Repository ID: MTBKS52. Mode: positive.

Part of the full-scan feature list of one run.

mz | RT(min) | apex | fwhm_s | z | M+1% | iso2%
555.564 | 17.46 | 1.5e1 | 4 | - | - | -
593.568 | 17.47 | 3.7e1 | 9 | - | - | -
568.572 | 17.48 | 4.2e1 | 5 | 1 | 41 | -
602.560 | 17.48 | 2.8e1 | 6 | - | - | -
149.931 | 17.48 | 1.4e1 | 4 | - | - | -
687.661 | 17.48 | 1.3e1 | 6 | - | - | -
784.724 | 17.48 | 6.1e0 | 6 | - | - | -
614.560 | 17.49 | 3.0e1 | 4 | - | - | -
621.595 | 17.49 | 2.7e1 | 5 | - | - | -
560.496 | 17.49 | 2.5e1 | 3 | - | - | -
537.522 | 17.49 | 2.0e1 | 4 | - | - | -
546.504 | 17.49 | 1.8e1 | 5 | - | - | -
509.472 | 17.49 | 1.4e1 | 6 | - | - | -
170.097 | 17.49 | 1.2e1 | 11 | - | - | -
618.588 | 17.50 | 3.6e1 | 4 | - | - | -
551.530 | 17.50 | 2.5e1 | 4 | - | - | -
105.953 | 17.50 | 8.9e0 | 6 | - | - | -
158.967 | 17.50 | 2.9e1 | 7 | - | - | -
607.585 | 17.50 | 2.6e1 | 6 | - | - | -
625.628 | 17.50 | 2.1e1 | 4 | - | - | -
681.671 | 17.50 | 1.5e1 | 4 | - | - | -
693.646 | 17.50 | 1.1e1 | 6 | - | - | -
574.529 | 17.51 | 2.8e1 | 10 | - | - | -
326.885 | 17.51 | 1.6e1 | 5 | - | - | -
715.183 | 17.51 | 6.1e0 | 4 | - | - | -
648.644 | 17.52 | 4.1e1 | 2 | - | - | -
217.103 | 17.52 | 2.8e1 | 3 | - | - | -
494.476 | 17.52 | 9.5e0 | 4 | - | - | -
579.447 | 17.52 | 7.1e0 | 4 | - | - | -
676.668 | 17.53 | 3.4e1 | 6 | - | - | -
229.138 | 17.53 | 1.9e1 | 5 | - | - | -
355.285 | 17.53 | 1.8e1 | 6 | - | - | -
508.482 | 17.53 | 1.8e1 | 4 | - | - | -
521.472 | 17.53 | 1.6e1 | 6 | - | - | -
512.503 | 17.53 | 1.5e1 | 6 | - | - | -
331.203 | 17.53 | 1.3e1 | 6 | - | - | -
215.128 | 17.54 | 3.0e1 | 7 | - | - | -
621.617 | 17.54 | 2.4e1 | 5 | - | - | -
498.499 | 17.54 | 1.9e1 | 4 | - | - | -
618.588 | 17.55 | 3.7e1 | 4 | - | - | -
